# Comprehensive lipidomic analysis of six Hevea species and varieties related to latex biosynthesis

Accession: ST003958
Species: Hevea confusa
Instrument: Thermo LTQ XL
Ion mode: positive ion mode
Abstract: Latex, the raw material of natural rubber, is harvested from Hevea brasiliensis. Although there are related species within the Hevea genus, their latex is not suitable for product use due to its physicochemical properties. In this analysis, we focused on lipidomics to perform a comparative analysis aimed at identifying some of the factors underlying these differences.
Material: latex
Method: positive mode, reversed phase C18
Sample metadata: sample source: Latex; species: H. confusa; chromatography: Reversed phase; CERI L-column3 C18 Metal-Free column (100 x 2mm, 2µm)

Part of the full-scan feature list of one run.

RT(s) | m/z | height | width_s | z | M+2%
171 | 263.1 | 7.2e3 | 13 | - | -
171 | 460.3 | 7.0e3 | 12 | - | -
171 | 432.2 | 5.2e3 | 9 | - | -
171 | 207.1 | 4.7e3 | 12 | - | -
173 | 438.2 | 3.7e3 | 13 | - | -
175 | 900.5 | 3.0e3 | 8 | - | -
176 | 221.1 | 4.3e3 | 9 | - | -
181 | 1146.6 | 2.3e3 | 44 | - | -
183 | 1181.1 | 2.3e3 | 13 | - | -
187 | 341.1 | 4.0e3 | 46 | - | -
198 | 1129.9 | 6.1e3 | 72 | - | -
200 | 416.2 | 4.8e3 | 4 | - | -
200 | 429.1 | 4.6e3 | 25 | - | -
201 | 221.1 | 6.6e3 | 9 | - | -
202 | 359.0 | 4.4e3 | 40 | - | -
213 | 341.1 | 3.8e3 | 11 | - | -
215 | 281.1 | 4.2e3 | 21 | - | -
225 | 359.0 | 3.9e3 | 15 | - | -
227 | 223.1 | 2.5e3 | 12 | - | -
227 | 1146.6 | 2.6e3 | 37 | - | -
231 | 341.1 | 3.1e3 | 15 | - | -
232 | 415.2 | 7.6e3 | 9 | - | -
233 | 1106.7 | 3.7e3 | 70 | - | -
233 | 1163.7 | 1.9e3 | 4 | - | -
237 | 219.1 | 1.5e3 | 5 | - | -
239 | 415.2 | 5.7e3 | 3 | - | -
242 | 341.1 | 3.9e3 | 3 | - | -
242 | 359.0 | 3.9e3 | 19 | - | -
244 | 341.1 | 3.7e3 | 6 | - | -
248 | 223.1 | 2.2e3 | 6 | - | -
249 | 1163.6 | 2.0e3 | 5 | - | -
250 | 503.1 | 3.2e3 | 31 | - | -
250 | 341.1 | 3.0e3 | 7 | - | -
258 | 341.1 | 3.5e3 | 15 | - | -
260 | 383.0 | 1.7e3 | 6 | - | -
266 | 299.1 | 6.8e3 | 10 | - | -
268 | 429.1 | 4.9e3 | 23 | - | -
270 | 299.1 | 4.3e3 | 8 | - | -
272 | 341.1 | 4.0e3 | 6 | - | -
273 | 1129.9 | 5.5e3 | 34 | - | -
273 | 221.1 | 3.9e3 | 27 | - | -
275 | 417.0 | 1.9e3 | 4 | - | -
276 | 223.1 | 2.0e3 | 8 | - | -
277 | 341.1 | 3.2e3 | 6 | - | -
283 | 341.1 | 3.2e3 | 5 | - | -
284 | 415.0 | 6.7e3 | 81 | - | -
284 | 281.1 | 2.3e3 | 3 | - | -
286 | 221.1 | 3.9e3 | 8 | - | -
287 | 219.2 | 1.8e3 | 4 | - | -
288 | 503.1 | 2.6e3 | 32 | - | -
288 | 1163.6 | 2.4e3 | 14 | - | -
290 | 416.0 | 2.9e3 | 4 | - | -
293 | 223.1 | 2.7e3 | 15 | - | -
293 | 1146.6 | 2.9e3 | 45 | - | -
297 | 341.1 | 4.6e3 | 8 | - | -
300 | 359.0 | 4.5e3 | 40 | - | -
300 | 429.1 | 4.2e3 | 18 | - | -
301 | 221.1 | 4.9e3 | 17 | - | -
301 | 356.0 | 2.0e3 | 6 | - | -
301 | 1163.7 | 1.9e3 | 8 | - | -
302 | 341.1 | 3.4e3 | 9 | - | -
310 | 341.1 | 3.5e3 | 8 | - | -
314 | 429.1 | 5.0e3 | 27 | - | -
316 | 503.1 | 3.6e3 | 96 | - | -
316 | 221.1 | 4.2e3 | 16 | - | -
318 | 223.1 | 2.2e3 | 15 | - | -
321 | 1146.6 | 2.8e3 | 9 | - | -
322 | 341.1 | 4.2e3 | 8 | - | -
323 | 382.1 | 2.0e3 | 8 | - | -
324 | 503.1 | 3.6e3 | 16 | - | -
329 | 1146.6 | 2.6e3 | 10 | - | -
330 | 341.1 | 4.1e3 | 14 | - | -
330 | 299.1 | 6.2e3 | 53 | - | -
333 | 355.1 | 8.9e3 | 107 | - | -
337 | 223.1 | 2.8e3 | 5 | - | -
344 | 259.0 | 1.4e3 | 4 | - | -
348 | 281.1 | 2.4e3 | 8 | - | -
348 | 219.2 | 1.9e3 | 6 | - | -
348 | 503.1 | 3.5e3 | 20 | - | -
353 | 341.1 | 2.5e3 | 3 | - | -
355 | 415.0 | 6.0e3 | 31 | 1 | -
355 | 341.1 | 3.6e3 | 5 | - | -
356 | 356.1 | 2.7e3 | 10 | - | -
356 | 203.1 | 2.2e3 | 3 | - | -
357 | 1146.6 | 2.7e3 | 24 | - | -
361 | 341.1 | 3.2e3 | 4 | - | -
363 | 355.1 | 8.3e3 | 24 | - | -
364 | 225.1 | 2.2e3 | 11 | - | -
365 | 503.1 | 5.0e3 | 33 | - | -
366 | 359.0 | 5.0e3 | 38 | - | -
367 | 415.0 | 6.2e3 | 57 | - | -
369 | 203.2 | 1.7e3 | 8 | - | -
369 | 223.1 | 3.1e3 | 20 | - | -
372 | 281.1 | 4.7e3 | 18 | - | -
374 | 341.1 | 3.8e3 | 8 | - | -
374 | 1146.6 | 2.7e3 | 27 | - | -
376 | 503.1 | 3.7e3 | 24 | - | -
378 | 356.1 | 2.1e3 | 6 | - | -
382 | 429.1 | 4.6e3 | 26 | - | -
383 | 219.2 | 2.0e3 | 7 | - | -
383 | 281.1 | 1.8e3 | 8 | - | -
385 | 341.1 | 3.9e3 | 15 | - | -
388 | 355.1 | 9.1e3 | 26 | - | -
389 | 503.1 | 4.9e3 | 15 | - | -
390 | 221.1 | 5.1e3 | 16 | - | -
392 | 225.1 | 1.7e3 | 4 | - | -
397 | 355.1 | 8.6e3 | 29 | - | -
397 | 223.1 | 3.5e3 | 36 | - | -
398 | 341.1 | 4.0e3 | 9 | - | -
400 | 583.2 | 2.6e3 | 3 | - | -
401 | 209.1 | 2.1e3 | 8 | - | -
406 | 1146.6 | 2.7e3 | 15 | - | -
407 | 341.1 | 4.4e3 | 3 | - | -
408 | 429.1 | 4.9e3 | 17 | - | -
408 | 219.2 | 2.9e3 | 6 | - | -
413 | 504.1 | 2.6e3 | 8 | - | -
415 | 281.2 | 3.0e3 | 9 | - | -
415 | 209.0 | 2.0e3 | 6 | - | -
415 | 382.1 | 1.9e3 | 6 | - | -
420 | 1146.6 | 2.4e3 | 22 | - | -
420 | 203.1 | 1.6e3 | 6 | - | -
421 | 519.1 | 1.9e3 | 6 | - | -
422 | 341.1 | 3.6e3 | 6 | - | -
424 | 1181.1 | 2.1e3 | 3 | - | -
425 | 429.1 | 5.7e3 | 24 | - | -
427 | 583.2 | 3.8e3 | 50 | - | -
427 | 281.1 | 3.0e3 | 14 | - | -
427 | 489.1 | 1.7e3 | 8 | - | -
428 | 341.1 | 3.4e3 | 8 | - | -
432 | 519.1 | 3.2e3 | 4 | - | -
435 | 595.2 | 3.0e3 | 13 | - | -
435 | 504.1 | 2.2e3 | 15 | - | -
437 | 415.1 | 2.6e3 | 15 | - | -
438 | 355.1 | 8.0e3 | 12 | - | -
438 | 209.1 | 2.0e3 | 4 | - | -
441 | 341.1 | 5.4e3 | 10 | - | -
443 | 225.0 | 2.0e3 | 9 | - | -
445 | 429.1 | 5.0e3 | 11 | - | -
449 | 487.3 | 2.7e3 | 3 | - | -
450 | 355.1 | 8.8e3 | 21 | 1 | -
453 | 519.1 | 4.0e3 | 20 | - | -
454 | 503.1 | 7.1e3 | 50 | 1 | -
457 | 790.4 | 3.0e3 | 6 | - | -
459 | 519.1 | 3.7e3 | 32 | - | -
461 | 221.1 | 5.1e3 | 15 | - | -
464 | 341.1 | 4.3e3 | 16 | - | -
466 | 596.2 | 1.9e3 | 7 | - | -
467 | 219.2 | 2.7e3 | 31 | - | -
468 | 299.1 | 5.2e3 | 22 | - | -
468 | 503.1 | 5.8e3 | 8 | - | -
472 | 341.1 | 4.2e3 | 3 | - | -
473 | 223.1 | 3.5e3 | 33 | - | -
473 | 281.1 | 2.4e3 | 7 | - | -
475 | 209.1 | 2.5e3 | 8 | - | -
475 | 341.1 | 3.3e3 | 8 | - | -
476 | 504.2 | 2.5e3 | 20 | - | -
477 | 382.0 | 1.6e3 | 5 | - | -
478 | 355.1 | 1.1e4 | 40 | - | -
478 | 595.2 | 4.6e3 | 36 | - | -
478 | 225.0 | 3.4e3 | 13 | - | -
481 | 221.1 | 4.2e3 | 27 | - | -
482 | 203.1 | 2.2e3 | 11 | - | -
484 | 503.1 | 6.6e3 | 34 | - | -
485 | 583.2 | 3.8e3 | 13 | - | -
485 | 1146.6 | 2.5e3 | 16 | - | -
487 | 219.2 | 2.6e3 | 15 | - | -
488 | 1129.9 | 5.9e3 | 260 | - | -
488 | 299.1 | 5.5e3 | 10 | - | -
489 | 359.0 | 4.8e3 | 20 | - | -
490 | 341.1 | 4.8e3 | 17 | - | -
492 | 791.4 | 2.4e3 | 6 | - | -
492 | 583.2 | 3.3e3 | 11 | - | -
492 | 308.3 | 2.1e3 | 5 | - | -
493 | 209.0 | 2.6e3 | 9 | - | -
495 | 519.1 | 2.7e3 | 6 | - | -
495 | 745.3 | 2.6e3 | 8 | - | -
495 | 219.2 | 2.2e3 | 10 | - | -
496 | 299.1 | 6.4e3 | 9 | - | -
496 | 341.1 | 5.0e3 | 6 | - | -
496 | 356.1 | 1.8e3 | 9 | - | -
498 | 429.1 | 4.9e3 | 12 | - | -
498 | 225.0 | 1.8e3 | 6 | - | -
499 | 221.1 | 4.3e3 | 20 | - | -
499 | 762.3 | 2.8e3 | 8 | - | -
500 | 341.1 | 4.8e3 | 7 | - | -
501 | 281.1 | 3.1e3 | 33 | - | -
501 | 504.1 | 2.0e3 | 6 | - | -
503 | 790.4 | 5.7e3 | 28 | - | -
503 | 583.2 | 3.2e3 | 4 | - | -
503 | 497.2 | 2.9e3 | 6 | - | -
503 | 225.0 | 2.0e3 | 3 | - | -
504 | 281.0 | 4.8e3 | 17 | - | -
506 | 209.1 | 2.5e3 | 5 | - | -
506 | 415.1 | 2.0e3 | 7 | - | -
508 | 341.1 | 4.8e3 | 6 | - | -
508 | 431.2 | 2.3e3 | 5 | - | -
509 | 359.0 | 4.9e3 | 133 | - | -
510 | 223.1 | 3.9e3 | 36 | - | -
510 | 219.1 | 2.2e3 | 6 | - | -
510 | 497.2 | 3.6e3 | 3 | - | -
